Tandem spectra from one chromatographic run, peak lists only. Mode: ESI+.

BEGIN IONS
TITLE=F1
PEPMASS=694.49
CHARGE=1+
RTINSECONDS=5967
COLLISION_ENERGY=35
607.3355 100
626.9540 24
641.5827 29
659.4461 30
663.4334 999
END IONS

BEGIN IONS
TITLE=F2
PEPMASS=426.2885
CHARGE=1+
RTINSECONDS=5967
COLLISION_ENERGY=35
130.9124 176
225.1664 142
238.8025 215
244.9698 193
328.3749 140
339.0284 147
369.1437 182
372.7303 148
377.6850 125
391.1189 208
398.4729 156
407.9014 999
409.4468 221
417.1914 408
END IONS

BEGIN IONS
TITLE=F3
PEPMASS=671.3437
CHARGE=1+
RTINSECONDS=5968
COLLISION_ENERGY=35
271.1488 999
383.1593 23
611.5872 20
652.6801 40
653.5017 118
END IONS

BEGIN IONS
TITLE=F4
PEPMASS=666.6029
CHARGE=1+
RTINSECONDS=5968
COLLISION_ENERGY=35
291.3243 226
343.3049 387
387.1041 290
513.3890 223
542.9990 275
553.0359 363
597.7352 239
609.6738 599
610.4521 999
620.5151 115
631.0756 176
647.9013 111
648.9992 833
649.8439 292
END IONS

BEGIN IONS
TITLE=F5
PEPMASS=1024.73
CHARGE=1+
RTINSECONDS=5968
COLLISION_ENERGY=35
557.3688 196
602.3198 791
610.3309 323
679.7498 209
681.5376 999
695.4169 506
698.8141 417
699.6266 205
721.8569 572
737.3024 311
814.7209 345
819.7274 480
934.7792 585
1006.4238 245
END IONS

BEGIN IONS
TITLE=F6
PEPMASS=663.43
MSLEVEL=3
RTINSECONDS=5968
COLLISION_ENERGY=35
384.9229 31
495.3844 114
551.2921 414
551.9228 89
607.3832 999
END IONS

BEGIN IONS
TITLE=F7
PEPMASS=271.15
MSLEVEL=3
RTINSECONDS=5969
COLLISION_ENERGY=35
65.2403 73
128.0999 62
137.5054 51
144.9995 39
149.0531 206
153.0924 535
157.7011 32
159.1439 116
169.2956 63
197.0467 66
215.1001 999
224.9395 95
243.0739 496
253.2131 504
END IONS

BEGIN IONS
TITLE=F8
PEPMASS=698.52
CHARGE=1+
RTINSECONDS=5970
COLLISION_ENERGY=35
369.3207 604
387.3838 220
505.4613 810
517.5703 226
545.3653 999
547.7139 217
563.3280 470
585.5826 596
600.6391 335
645.5776 636
648.7635 215
663.2127 772
666.1623 302
679.9847 650
END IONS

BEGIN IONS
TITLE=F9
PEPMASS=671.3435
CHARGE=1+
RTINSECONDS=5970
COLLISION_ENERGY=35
215.2210 20
271.1284 999
286.9398 27
433.0233 31
541.2384 22
567.3002 55
639.3359 22
652.5149 22
653.4708 103
END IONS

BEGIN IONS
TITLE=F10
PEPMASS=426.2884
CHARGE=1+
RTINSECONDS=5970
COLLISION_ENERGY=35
177.1879 65
197.1173 65
222.7435 68
271.2431 35
298.0937 52
309.3729 36
327.0505 90
341.3640 63
342.2647 113
349.0062 31
390.3741 67
395.3068 48
408.1013 999
411.3386 36
END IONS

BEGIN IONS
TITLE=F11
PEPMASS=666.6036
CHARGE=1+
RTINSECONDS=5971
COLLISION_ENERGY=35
466.2811 354
515.4904 501
525.4557 365
554.1078 560
585.5904 346
599.4052 432
603.2867 353
607.4074 592
609.5377 516
610.4097 403
617.3137 579
619.4706 484
624.5419 377
648.5333 999
END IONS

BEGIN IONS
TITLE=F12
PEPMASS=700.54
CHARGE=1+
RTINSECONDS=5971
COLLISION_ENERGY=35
349.3518 206
350.6823 253
407.3816 321
423.4850 179
528.3672 340
571.4240 260
586.1180 198
600.5006 185
601.5685 391
602.8321 176
647.3226 179
681.5969 265
682.6975 999
683.4434 703
END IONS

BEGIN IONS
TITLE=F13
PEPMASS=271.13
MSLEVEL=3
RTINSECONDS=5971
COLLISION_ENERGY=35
133.0087 24
144.9655 334
148.8879 304
152.9779 592
159.1579 150
186.9750 21
205.3509 34
215.1593 999
225.0666 107
243.1624 499
252.9075 338
END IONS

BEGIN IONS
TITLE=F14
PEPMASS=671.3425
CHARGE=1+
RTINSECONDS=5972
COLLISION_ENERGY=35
271.0865 999
653.2117 32
END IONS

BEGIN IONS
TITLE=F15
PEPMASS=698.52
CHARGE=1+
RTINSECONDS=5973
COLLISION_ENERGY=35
369.2912 748
505.5950 478
544.5120 728
559.5130 507
561.5201 426
563.3217 619
571.4732 565
585.0687 707
585.7954 420
600.6618 483
613.7122 458
645.3361 589
663.4776 999
681.3038 480
END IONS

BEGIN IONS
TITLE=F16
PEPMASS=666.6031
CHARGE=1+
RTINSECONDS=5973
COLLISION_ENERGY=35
486.3805 223
498.1341 282
511.4419 200
515.8344 200
554.1555 236
595.5008 254
598.2664 198
607.4438 290
609.8599 714
610.4682 600
625.0378 182
635.5775 250
648.4472 999
649.7792 222
END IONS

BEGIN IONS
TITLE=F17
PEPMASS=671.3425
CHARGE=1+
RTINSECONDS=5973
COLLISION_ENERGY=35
228.7780 41
265.2061 87
271.0876 999
272.1005 545
329.0358 27
377.0427 42
402.1010 80
419.2060 109
523.2794 65
637.3099 85
641.6904 44
653.3932 62
654.3319 121
655.3532 210
END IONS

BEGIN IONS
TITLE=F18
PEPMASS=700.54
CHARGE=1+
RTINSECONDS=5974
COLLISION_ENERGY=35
353.2416 188
420.3286 206
436.3347 172
537.2090 162
571.5759 433
586.5333 206
587.7260 145
601.4437 163
647.5286 411
663.7828 248
665.6009 175
681.6070 334
682.5652 614
683.3950 999
END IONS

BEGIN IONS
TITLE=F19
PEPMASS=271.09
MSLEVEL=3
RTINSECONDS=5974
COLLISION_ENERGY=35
144.8694 147
148.9893 536
152.8320 956
159.2320 110
186.0893 46
186.9451 122
215.1257 999
217.0502 42
224.9411 272
226.2104 92
229.0564 166
243.0967 817
252.5477 75
253.1548 490
END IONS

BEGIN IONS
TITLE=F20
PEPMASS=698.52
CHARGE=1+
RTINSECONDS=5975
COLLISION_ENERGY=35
423.3649 470
445.5214 339
463.3856 381
505.3339 693
545.3355 584
563.0256 340
585.5236 615
601.6094 306
627.5342 351
645.4557 999
663.1328 928
663.9155 361
679.3384 352
680.4398 536
END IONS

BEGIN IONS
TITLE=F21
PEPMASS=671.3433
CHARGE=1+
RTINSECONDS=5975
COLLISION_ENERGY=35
215.2639 21
271.0886 999
272.1642 310
383.2859 20
653.4428 60
654.3512 44
655.3590 131
END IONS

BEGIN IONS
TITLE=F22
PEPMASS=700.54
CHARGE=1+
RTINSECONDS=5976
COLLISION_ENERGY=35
333.4130 254
349.3237 271
405.3886 546
527.2493 453
528.4941 394
546.4834 429
547.4559 441
586.5576 627
601.2075 518
638.3169 305
647.1028 249
647.7531 363
682.4820 925
683.3630 999
END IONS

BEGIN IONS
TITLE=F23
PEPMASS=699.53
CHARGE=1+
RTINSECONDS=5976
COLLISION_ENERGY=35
239.2166 231
349.3093 369
405.2567 813
506.5370 294
507.2944 233
527.3988 684
529.0519 252
546.5724 306
571.5431 243
585.5397 863
595.3242 363
646.6047 408
680.8629 999
681.7485 933
END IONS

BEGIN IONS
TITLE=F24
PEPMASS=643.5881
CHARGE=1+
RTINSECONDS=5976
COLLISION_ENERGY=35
185.1188 39
273.2401 51
289.3630 68
352.8787 49
374.3513 64
453.3486 37
501.5411 55
515.3129 48
530.2243 92
557.3143 61
585.6365 40
607.3946 74
612.2126 41
625.4863 999
END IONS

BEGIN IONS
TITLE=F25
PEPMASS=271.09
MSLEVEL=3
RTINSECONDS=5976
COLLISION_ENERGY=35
145.1898 70
149.0177 200
152.9929 458
154.8786 104
164.8534 80
186.8770 105
201.1237 110
202.8520 200
215.1026 999
216.1860 79
225.0586 85
243.1399 738
244.1946 136
253.0551 125
END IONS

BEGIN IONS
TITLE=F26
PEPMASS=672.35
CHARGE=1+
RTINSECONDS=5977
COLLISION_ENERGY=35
271.0385 999
272.1954 353
313.3235 25
653.4235 86
654.3903 50
655.3273 108
END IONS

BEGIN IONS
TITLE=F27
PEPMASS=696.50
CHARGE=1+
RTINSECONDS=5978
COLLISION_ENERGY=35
305.8299 47
374.2398 70
489.5637 50
496.4691 43
543.5981 164
561.7192 78
608.4635 86
643.6455 214
650.5432 80
660.5033 85
661.3071 177
664.3154 338
665.3287 999
678.3278 108
END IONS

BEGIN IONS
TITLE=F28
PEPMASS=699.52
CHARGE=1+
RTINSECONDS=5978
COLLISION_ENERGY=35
277.9875 239
333.3057 310
341.3456 389
349.3679 550
492.6819 399
525.5243 370
527.5464 999
546.5370 467
564.7049 341
571.4274 460
585.4636 533
614.7267 310
664.3564 314
681.1298 805
END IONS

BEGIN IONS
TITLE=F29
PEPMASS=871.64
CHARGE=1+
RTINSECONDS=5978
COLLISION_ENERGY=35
541.5052 485
543.6257 251
544.4979 322
546.0433 240
563.4814 999
628.6770 209
683.4581 305
695.2413 308
699.5664 879
797.9743 229
812.0940 278
817.0920 497
828.7154 659
853.5666 880
END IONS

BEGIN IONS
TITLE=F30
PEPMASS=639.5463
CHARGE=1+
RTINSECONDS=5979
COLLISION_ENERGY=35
371.3034 29
389.3834 70
406.9523 79
439.5299 999
457.1561 388
479.4805 22
621.4796 143
END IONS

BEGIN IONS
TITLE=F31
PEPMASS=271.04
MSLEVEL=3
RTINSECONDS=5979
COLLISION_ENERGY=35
144.9587 48
149.1059 387
152.9909 629
159.0190 280
160.0151 100
175.1304 48
186.9642 88
197.3199 54
215.0025 999
216.1968 52
225.1337 73
243.1404 492
253.1534 483
254.1851 51
END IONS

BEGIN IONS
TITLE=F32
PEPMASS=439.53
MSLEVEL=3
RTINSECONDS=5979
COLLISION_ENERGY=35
155.0159 326
156.7842 352
204.8951 59
241.0089 95
295.3493 253
313.3575 90
423.5192 999
END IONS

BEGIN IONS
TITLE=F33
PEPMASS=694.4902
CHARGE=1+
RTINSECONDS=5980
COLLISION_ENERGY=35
247.2526 103
415.1856 156
424.4689 81
448.4200 105
485.6707 89
561.4296 179
585.4135 89
608.6392 118
625.4279 236
643.7047 223
661.5329 474
664.3740 529
665.3659 999
678.5087 207
END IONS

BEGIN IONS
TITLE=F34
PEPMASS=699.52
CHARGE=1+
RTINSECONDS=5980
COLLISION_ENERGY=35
405.2899 455
423.4144 299
511.6162 434
527.5391 358
546.6026 226
571.4844 542
572.4916 287
585.5346 538
586.5124 242
613.5062 193
663.4763 187
664.4931 316
680.4131 297
681.5046 999
END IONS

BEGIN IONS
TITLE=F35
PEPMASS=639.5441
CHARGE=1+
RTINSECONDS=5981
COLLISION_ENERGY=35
371.2979 28
389.3852 48
406.8294 32
439.4321 999
456.3366 28
457.1699 280
621.5761 124
END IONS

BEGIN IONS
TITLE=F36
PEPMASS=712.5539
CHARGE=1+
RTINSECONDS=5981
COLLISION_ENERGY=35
351.3307 180
423.3373 282
463.2959 172
505.3819 608
527.4377 174
545.3488 999
559.6066 129
577.4672 355
627.0704 210
644.7505 192
645.4874 344
677.2591 210
681.4265 135
694.6708 124
END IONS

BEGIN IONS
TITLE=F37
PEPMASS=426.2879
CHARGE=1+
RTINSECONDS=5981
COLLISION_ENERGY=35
120.9767 55
194.8180 49
269.9191 46
294.2697 54
337.2632 48
339.3748 47
366.4195 39
371.4124 98
382.3033 70
385.3936 55
391.4430 41
395.2742 95
397.9516 67
408.0969 999
END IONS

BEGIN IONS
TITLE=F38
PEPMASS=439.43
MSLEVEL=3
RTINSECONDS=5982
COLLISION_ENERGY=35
129.0168 49
131.1340 46
187.1040 368
197.1503 56
201.2326 77
204.9642 237
228.0196 58
251.8397 48
279.1938 118
293.5391 97
295.3260 95
311.2636 84
331.2680 51
423.3716 999
END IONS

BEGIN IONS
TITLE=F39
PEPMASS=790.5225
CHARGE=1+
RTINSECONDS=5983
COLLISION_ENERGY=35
491.3922 90
531.5735 23
613.6504 98
614.4711 193
632.2408 843
649.6323 47
654.4701 442
672.3199 313
736.3765 138
754.4075 819
771.7520 70
772.4547 999
773.5195 28
END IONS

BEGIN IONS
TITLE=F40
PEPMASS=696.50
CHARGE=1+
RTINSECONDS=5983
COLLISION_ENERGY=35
245.2750 79
354.0004 81
531.0881 80
561.4667 92
625.5760 77
628.2258 202
629.5716 86
643.5417 497
661.3972 501
664.4053 798
665.5286 999
677.8580 112
678.5107 215
679.4592 87
END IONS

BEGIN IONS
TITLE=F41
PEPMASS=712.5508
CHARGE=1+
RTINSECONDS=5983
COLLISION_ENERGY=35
351.2390 167
423.3418 456
445.4885 174
463.2935 355
505.3743 473
527.4557 421
545.4407 999
563.4758 266
577.4439 537
627.5872 297
644.3159 135
645.2574 313
645.9573 167
663.5836 170
END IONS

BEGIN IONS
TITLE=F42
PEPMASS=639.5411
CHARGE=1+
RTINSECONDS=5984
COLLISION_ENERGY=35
389.4043 82
439.4911 999
457.1226 305
611.6213 23
621.5753 75
END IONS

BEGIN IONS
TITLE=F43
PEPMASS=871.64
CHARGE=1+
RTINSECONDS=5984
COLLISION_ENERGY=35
541.4601 662
545.6641 213
557.8729 177
559.2558 147
563.5201 724
577.5164 303
683.3183 159
697.9189 164
699.6319 999
700.5458 215
812.5756 231
825.5211 145
827.9550 280
853.5145 617
END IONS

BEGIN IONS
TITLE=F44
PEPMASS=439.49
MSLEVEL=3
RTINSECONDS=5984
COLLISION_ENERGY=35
126.9609 75
153.0128 40
156.6971 46
168.8776 33
187.0688 462
199.3911 25
205.1534 132
229.2489 43
240.8874 34
285.3558 89
295.1434 178
297.4420 98
313.3371 93
423.5010 999
END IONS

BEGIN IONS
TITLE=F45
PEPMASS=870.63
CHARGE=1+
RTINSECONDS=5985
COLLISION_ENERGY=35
350.4271 577
545.5276 577
575.5096 286
665.8026 391
682.5864 956
698.9399 705
699.6617 558
734.6816 290
784.4722 293
785.3665 550
822.4922 419
827.1869 662
834.2889 386
852.4975 999
END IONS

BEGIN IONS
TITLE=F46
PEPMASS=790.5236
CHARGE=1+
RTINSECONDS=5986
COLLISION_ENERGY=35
491.5079 59
605.6849 23
613.6536 169
614.4957 185
631.3062 47
632.2228 585
649.2573 57
654.4462 328
672.2822 471
736.4254 151
754.4645 930
771.8054 93
772.4230 999
773.5552 22
END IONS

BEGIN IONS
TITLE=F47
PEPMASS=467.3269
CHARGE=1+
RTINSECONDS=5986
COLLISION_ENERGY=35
146.0518 32
188.0696 198
205.0838 295
355.2081 35
364.3296 31
383.3375 61
392.4652 358
404.4648 211
421.3970 999
431.7726 36
432.4514 95
439.4464 333
449.2957 675
450.4459 47
END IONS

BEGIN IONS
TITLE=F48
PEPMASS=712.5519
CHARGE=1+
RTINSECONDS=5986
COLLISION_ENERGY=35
351.3943 180
423.3141 198
445.4318 145
463.4374 213
505.3867 285
527.5273 208
545.3805 999
563.4175 167
577.5100 185
627.4697 305
644.5278 246
645.5349 301
663.4872 128
694.5338 125
END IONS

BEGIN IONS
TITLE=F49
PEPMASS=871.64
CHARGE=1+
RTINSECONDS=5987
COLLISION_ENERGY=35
350.9161 240
513.3814 217
540.9745 455
543.4795 786
558.4569 407
561.3358 548
563.3741 337
673.6069 264
683.6374 720
699.5453 999
700.5036 539
728.9617 283
772.2182 220
853.7902 599
END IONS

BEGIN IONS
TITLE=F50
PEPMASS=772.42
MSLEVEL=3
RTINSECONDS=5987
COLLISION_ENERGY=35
212.5646 26
337.2546 27
433.6103 109
489.3101 47
613.2995 201
614.0040 65
631.6152 999
654.6735 41
736.6585 82
754.4243 439
END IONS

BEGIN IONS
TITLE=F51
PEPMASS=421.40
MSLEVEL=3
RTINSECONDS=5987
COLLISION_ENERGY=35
144.1480 38
269.3398 47
278.2992 66
290.2471 37
295.3138 39
323.4076 64
337.2598 44
376.4710 218
378.4626 56
386.4839 37
393.5714 141
394.4531 143
403.4284 406
404.4547 999
END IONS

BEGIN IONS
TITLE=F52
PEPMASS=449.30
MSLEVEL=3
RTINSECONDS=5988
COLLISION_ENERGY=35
187.0546 50
308.3656 26
314.7924 21
403.4937 285
404.4374 58
405.4243 132
406.4649 36
421.4618 999
431.3782 195
432.3601 908
END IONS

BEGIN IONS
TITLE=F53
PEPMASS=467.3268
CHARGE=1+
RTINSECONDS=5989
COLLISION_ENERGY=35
188.0216 234
205.0854 388
369.4140 50
380.3876 42
383.3292 48
392.4453 331
404.4578 251
421.3720 999
422.3488 91
423.4500 251
432.3682 117
439.4442 316
449.3579 865
450.3884 80
END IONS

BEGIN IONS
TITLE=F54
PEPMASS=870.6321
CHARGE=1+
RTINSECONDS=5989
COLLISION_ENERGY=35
560.7392 259
561.6365 269
563.7957 356
599.1829 227
600.6071 197
625.4369 314
663.6234 283
699.5423 276
767.8004 350
799.3151 212
810.9359 291
811.6688 189
834.6825 257
852.5973 999
END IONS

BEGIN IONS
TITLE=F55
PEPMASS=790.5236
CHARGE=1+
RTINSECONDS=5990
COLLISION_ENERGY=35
531.4123 23
613.5916 64
614.4730 184
631.4555 160
632.3433 544
647.7675 30
654.4252 411
672.4472 168
736.4418 166
754.4256 973
771.9026 198
772.5521 999
773.5259 39
END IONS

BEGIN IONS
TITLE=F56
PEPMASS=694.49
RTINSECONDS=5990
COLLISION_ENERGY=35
607.2667 58
627.4712 32
641.6295 22
663.3710 999
END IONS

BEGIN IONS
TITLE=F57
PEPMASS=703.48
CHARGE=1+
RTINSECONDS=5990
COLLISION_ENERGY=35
335.2410 620
391.3431 786
463.3795 130
503.1930 180
563.5425 273
564.4399 124
577.5088 273
589.6082 999
590.5240 143
603.4627 818
650.3903 120
684.6545 221
685.4190 475
686.5089 216
END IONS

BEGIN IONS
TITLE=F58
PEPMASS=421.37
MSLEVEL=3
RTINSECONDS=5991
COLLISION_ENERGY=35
144.0435 43
159.0940 59
266.2921 30
304.1767 43
323.2110 39
337.3382 33
362.6789 32
376.3368 137
378.3341 58
386.4219 63
393.5156 79
394.4953 121
403.4899 396
404.4802 999
END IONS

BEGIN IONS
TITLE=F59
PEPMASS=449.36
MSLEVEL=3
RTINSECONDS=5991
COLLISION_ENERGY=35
186.6530 42
187.3150 30
320.3427 27
391.3098 53
403.3973 184
404.4583 58
405.4315 89
406.7389 27
414.6803 26
420.7367 89
421.4811 999
431.3099 203
432.4190 734
433.4286 33
END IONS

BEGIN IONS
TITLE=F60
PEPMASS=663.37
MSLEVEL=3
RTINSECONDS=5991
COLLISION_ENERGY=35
495.2892 47
551.2833 652
607.4074 999
END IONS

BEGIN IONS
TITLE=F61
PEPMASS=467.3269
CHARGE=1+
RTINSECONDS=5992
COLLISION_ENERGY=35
188.1208 198
205.0895 348
369.3554 23
380.4474 24
383.4543 47
392.3920 284
404.3703 248
421.3490 999
422.4407 74
423.4817 263
432.4886 139
439.4335 328
449.3278 792
450.4353 54
END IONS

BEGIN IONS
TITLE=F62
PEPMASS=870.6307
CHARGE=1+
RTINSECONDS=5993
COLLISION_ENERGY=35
281.0663 399
391.0661 331
545.5101 456
577.5644 339
594.0118 318
681.6441 345
699.5529 505
703.6697 406
766.5229 998
785.6807 999
817.3493 604
851.9645 743
852.7619 766
853.6854 585
END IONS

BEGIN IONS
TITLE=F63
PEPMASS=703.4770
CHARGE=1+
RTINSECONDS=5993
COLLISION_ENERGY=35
335.2134 639
390.7368 134
391.4249 999
503.3974 122
563.4090 418
577.4295 164
589.4241 600
590.4452 105
603.5044 878
619.7364 85
649.0956 121
684.5746 187
685.4494 538
686.4673 235
END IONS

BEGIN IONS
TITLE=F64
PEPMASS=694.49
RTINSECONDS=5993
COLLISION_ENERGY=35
607.4169 79
627.4423 59
663.3759 999
676.1924 27
END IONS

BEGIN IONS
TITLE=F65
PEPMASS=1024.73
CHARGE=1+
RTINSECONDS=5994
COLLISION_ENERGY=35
801.5797 999
866.8049 585
1006.8585 221
END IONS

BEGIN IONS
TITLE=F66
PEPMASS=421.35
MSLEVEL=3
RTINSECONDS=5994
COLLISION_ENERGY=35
158.9400 39
193.9339 25
221.7603 32
255.3050 50
290.5003 25
336.0609 24
338.3908 24
376.4561 127
378.4910 81
392.3103 36
393.5037 54
394.5522 62
403.5831 331
404.3744 999
END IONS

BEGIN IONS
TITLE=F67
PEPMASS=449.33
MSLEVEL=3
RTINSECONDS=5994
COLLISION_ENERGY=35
159.1259 20
187.0180 44
320.2275 31
366.3685 23
403.4875 302
404.4176 110
405.5438 75
414.5128 33
421.3686 918
431.3054 127
432.4149 999
END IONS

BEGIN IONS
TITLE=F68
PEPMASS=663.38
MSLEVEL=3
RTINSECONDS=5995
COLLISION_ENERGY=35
495.1800 58
551.3782 371
607.4015 999
END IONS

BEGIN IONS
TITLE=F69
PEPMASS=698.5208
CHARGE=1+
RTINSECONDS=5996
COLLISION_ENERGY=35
351.4341 220
423.4976 923
445.4138 255
463.4954 281
505.3015 231
527.4846 217
545.5228 999
585.4227 330
601.4775 304
645.5953 501
663.4724 767
679.6140 656
680.4075 526
681.4274 489
END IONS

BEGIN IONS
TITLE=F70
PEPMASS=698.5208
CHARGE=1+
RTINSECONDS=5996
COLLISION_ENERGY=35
332.1330 214
405.3470 158
456.4493 266
527.4634 226
528.4171 250
585.4412 152
586.3675 233
613.4136 291
615.4622 181
647.6008 235
665.2200 445
681.6439 220
682.4797 999
683.3745 473
END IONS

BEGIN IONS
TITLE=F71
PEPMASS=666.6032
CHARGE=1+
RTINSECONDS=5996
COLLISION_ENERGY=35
429.2406 163
439.3620 659
481.4217 253
522.7744 308
525.4404 777
563.3069 600
610.3865 396
617.5823 899
625.4727 999
648.5443 562
649.2922 385
END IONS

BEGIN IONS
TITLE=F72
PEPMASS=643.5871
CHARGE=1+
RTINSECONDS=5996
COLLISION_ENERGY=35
277.2748 87
335.0590 103
349.3794 133
391.3345 85
443.4150 110
445.2107 73
501.3264 64
551.5181 72
569.6669 51
607.4916 187
612.4254 133
623.2155 113
625.4118 999
626.8209 173
END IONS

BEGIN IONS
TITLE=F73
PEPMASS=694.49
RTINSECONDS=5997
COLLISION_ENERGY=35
553.2872 21
607.4164 40
627.4238 36
658.5087 20
659.4371 34
663.3659 999
676.3909 30
END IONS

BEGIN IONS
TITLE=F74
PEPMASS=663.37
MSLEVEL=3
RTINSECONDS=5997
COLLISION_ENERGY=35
495.2631 39
551.3644 546
607.3027 999
END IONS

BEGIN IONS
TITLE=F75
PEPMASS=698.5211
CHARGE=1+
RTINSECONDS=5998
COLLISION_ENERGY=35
369.3549 249
423.4650 569
462.8879 199
463.5386 233
527.4454 257
545.4229 999
599.5204 301
627.6977 263
644.6006 505
645.4351 292
662.6488 387
663.4130 654
679.5882 259
680.6559 469
END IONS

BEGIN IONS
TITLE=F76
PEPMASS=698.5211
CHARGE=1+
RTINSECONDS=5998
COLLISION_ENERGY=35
335.3340 390
367.4301 298
391.4246 296
454.3301 228
474.5154 503
527.3918 280
562.2454 235
572.2733 318
586.5897 353
587.4583 326
665.3415 308
681.6139 990
682.5942 999
683.4379 601
END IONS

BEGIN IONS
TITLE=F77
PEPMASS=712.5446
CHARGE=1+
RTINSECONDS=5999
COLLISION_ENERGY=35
269.3045 67
351.2490 142
423.4326 86
445.4037 111
463.3930 238
505.3940 86
527.5275 211
545.4681 999
563.3868 94
577.3890 102
627.4755 169
644.4195 144
645.4829 219
663.4887 112
END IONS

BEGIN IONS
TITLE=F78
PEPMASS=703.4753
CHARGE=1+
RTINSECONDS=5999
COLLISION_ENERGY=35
317.2942 87
335.3854 804
391.3406 999
503.4665 94
546.7791 67
563.3520 81
589.3800 979
590.3347 77
603.5459 844
604.4757 145
619.5231 83
684.5705 203
685.5564 383
686.4467 157
END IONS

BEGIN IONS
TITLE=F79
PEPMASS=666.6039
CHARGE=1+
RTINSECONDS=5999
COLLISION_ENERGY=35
283.2606 365
387.2838 344
437.1863 255
480.3260 404
523.4102 330
531.5561 405
538.0031 358
610.4601 800
613.5150 385
617.5118 307
623.6102 539
630.5666 246
648.5453 999
649.3554 776
END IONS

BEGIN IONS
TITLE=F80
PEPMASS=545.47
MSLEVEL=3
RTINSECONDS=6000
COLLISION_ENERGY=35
160.8937 40
239.1952 33
258.9728 49
277.2933 500
293.3848 33
294.9249 106
321.0276 38
327.2507 49
331.2333 41
425.5060 39
453.5587 50
471.6254 127
489.6680 81
527.5211 999
END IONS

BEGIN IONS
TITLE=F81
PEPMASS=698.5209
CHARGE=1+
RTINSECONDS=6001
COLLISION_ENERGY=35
423.3917 392
463.3417 406
544.7859 248
545.4420 999
563.3595 401
571.3871 323
585.4327 244
601.5579 292
627.4919 270
644.6205 335
645.5430 592
663.4066 538
680.4475 368
681.2847 255
END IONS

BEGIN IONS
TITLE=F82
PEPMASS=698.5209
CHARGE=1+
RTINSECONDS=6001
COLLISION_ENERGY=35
357.2384 129
407.6512 129
437.5287 141
474.4615 148
527.6210 146
547.4135 227
573.5753 165
586.4758 174
614.1856 204
647.1640 161
665.4219 215
681.7738 486
682.7159 999
683.5679 493
END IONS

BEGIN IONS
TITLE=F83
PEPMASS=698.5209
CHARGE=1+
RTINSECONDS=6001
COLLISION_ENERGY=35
349.3577 152
405.3314 150
527.4941 264
529.5467 151
545.6008 162
546.4193 187
571.6186 346
573.3755 204
585.4824 208
599.5740 229
613.5215 357
663.6640 198
681.0201 278
681.8037 999
END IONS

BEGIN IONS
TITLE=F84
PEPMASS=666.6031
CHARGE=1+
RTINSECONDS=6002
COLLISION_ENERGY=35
375.1257 277
406.3047 517
421.2427 383
455.1379 311
503.3284 769
601.5609 280
609.4631 379
610.5982 407
613.4014 274
616.6306 223
620.1652 569
631.4706 251
648.1238 592
649.6586 999
END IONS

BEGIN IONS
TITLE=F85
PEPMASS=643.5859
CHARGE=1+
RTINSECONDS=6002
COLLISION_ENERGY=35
361.2310 94
370.9412 75
420.1421 80
437.4399 101
506.1390 71
529.4810 96
537.2532 88
543.3454 80
576.3245 81
597.9844 96
599.2175 74
607.4790 209
625.5302 999
626.5331 96
END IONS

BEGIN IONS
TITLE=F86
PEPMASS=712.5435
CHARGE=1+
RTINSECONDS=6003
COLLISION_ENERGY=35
351.3632 166
423.5197 70
431.3370 101
445.5018 87
463.4377 387
471.5179 89
527.4006 258
545.4625 999
563.2823 117
577.5190 94
627.5475 130
644.7081 107
645.6148 161
663.3793 106
END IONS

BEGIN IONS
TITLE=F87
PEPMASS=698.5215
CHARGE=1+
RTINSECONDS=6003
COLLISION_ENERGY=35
405.2999 136
453.5241 157
464.3098 113
506.2413 120
511.5454 149
527.4526 297
545.8109 168
546.5851 204
562.2903 120
564.1253 130
571.6722 186
585.4676 147
680.8766 159
681.5301 999
END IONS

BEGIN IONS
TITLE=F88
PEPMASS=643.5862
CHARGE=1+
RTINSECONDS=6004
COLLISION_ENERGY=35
333.0976 59
371.8406 59
373.3247 38
389.4487 46
433.3156 40
449.2176 62
453.0519 43
487.4026 43
505.6549 35
529.6667 34
543.6376 39
571.2728 39
607.6716 194
625.4362 999
END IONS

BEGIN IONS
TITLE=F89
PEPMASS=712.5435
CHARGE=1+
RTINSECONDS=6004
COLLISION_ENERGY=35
269.2138 90
463.3975 255
464.3626 156
471.4752 94
505.4161 90
527.5120 268
528.5287 160
545.4006 999
546.4166 737
563.3691 126
627.4031 172
628.5341 265
646.4169 211
663.5798 100
END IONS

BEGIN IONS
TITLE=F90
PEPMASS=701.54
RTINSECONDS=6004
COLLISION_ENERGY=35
333.2152 372
335.3931 350
391.3189 286
407.2408 250
423.2881 493
462.4225 440
513.5392 239
571.5992 282
586.6293 297
615.4500 304
665.7324 439
673.8684 407
682.5617 999
683.4708 663
END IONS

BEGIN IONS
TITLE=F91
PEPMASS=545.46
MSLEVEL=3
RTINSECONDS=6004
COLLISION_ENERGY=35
163.0562 55
173.1047 76
253.1219 68
259.2074 115
277.2989 486
285.3140 66
333.3496 78
355.5458 93
379.1980 72
435.6216 259
453.5418 168
471.5743 260
509.5713 132
527.5079 999
END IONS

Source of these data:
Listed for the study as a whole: food metagenome, blank sample
Mass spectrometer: LTQ-FT (Thermo Fisher Scientific)
This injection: food: Tofu; organism: food metagenome
Dataset: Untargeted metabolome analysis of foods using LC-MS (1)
